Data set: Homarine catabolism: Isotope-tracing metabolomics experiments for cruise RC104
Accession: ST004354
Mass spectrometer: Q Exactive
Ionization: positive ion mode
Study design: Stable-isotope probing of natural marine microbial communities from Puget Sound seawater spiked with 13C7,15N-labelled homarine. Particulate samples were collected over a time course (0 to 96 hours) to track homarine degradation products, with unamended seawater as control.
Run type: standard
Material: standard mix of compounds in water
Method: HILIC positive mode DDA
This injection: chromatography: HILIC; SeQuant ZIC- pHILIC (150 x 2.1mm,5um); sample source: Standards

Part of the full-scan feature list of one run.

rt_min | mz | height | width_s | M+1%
0.11 | 275.091 | 6.5e3 | 120 | -
0.33 | 274.057 | 6.0e3 | 34 | -
0.33 | 292.223 | 6.0e3 | 22 | -
0.38 | 157.170 | 6.2e3 | 28 | -
0.38 | 109.084 | 5.9e3 | 122 | -
0.48 | 362.899 | 6.1e3 | 12 | -
0.50 | 341.270 | 7.0e3 | 67 | -
0.53 | 366.373 | 5.7e3 | 9 | -
0.60 | 142.004 | 6.0e3 | 25 | -
0.63 | 195.123 | 7.8e3 | 19 | -
0.67 | 170.154 | 5.7e3 | 41 | -
0.77 | 195.122 | 7.0e3 | 18 | -
0.82 | 83.101 | 6.5e3 | 15 | -
1.00 | 195.123 | 7.7e3 | 13 | -
1.00 | 88.022 | 6.2e3 | 21 | -
1.05 | 149.117 | 6.3e3 | 53 | -
1.05 | 124.103 | 5.9e3 | 18 | -
1.05 | 94.547 | 5.8e3 | 64 | -
1.07 | 83.101 | 6.8e3 | 7 | -
1.07 | 83.021 | 6.5e3 | 9 | -
1.07 | 157.028 | 6.1e3 | 52 | -
1.07 | 140.082 | 5.7e3 | 28 | -
1.17 | 195.123 | 6.3e3 | 9 | -
1.22 | 531.407 | 1.3e4 | 10 | -
1.22 | 576.465 | 9.0e3 | 9 | -
1.24 | 125.082 | 6.2e3 | 95 | -
1.27 | 129.139 | 9.6e3 | 61 | -
1.27 | 96.045 | 6.9e3 | 55 | -
1.29 | 242.222 | 2.6e4 | 110 | 15
1.29 | 238.180 | 7.5e3 | 49 | -
1.32 | 213.094 | 7.4e3 | 22 | -
1.39 | 335.010 | 6.0e3 | 18 | -
1.41 | 67.030 | 5.9e3 | 41 | -
1.41 | 195.123 | 5.9e3 | 13 | -
1.44 | 194.154 | 5.9e3 | 65 | -
1.46 | 460.269 | 9.6e3 | 31 | -
1.46 | 400.887 | 7.9e3 | 53 | -
1.46 | 140.107 | 6.0e3 | 28 | -
1.49 | 268.154 | 1.1e4 | 40 | -
1.49 | 300.289 | 5.9e3 | 58 | -
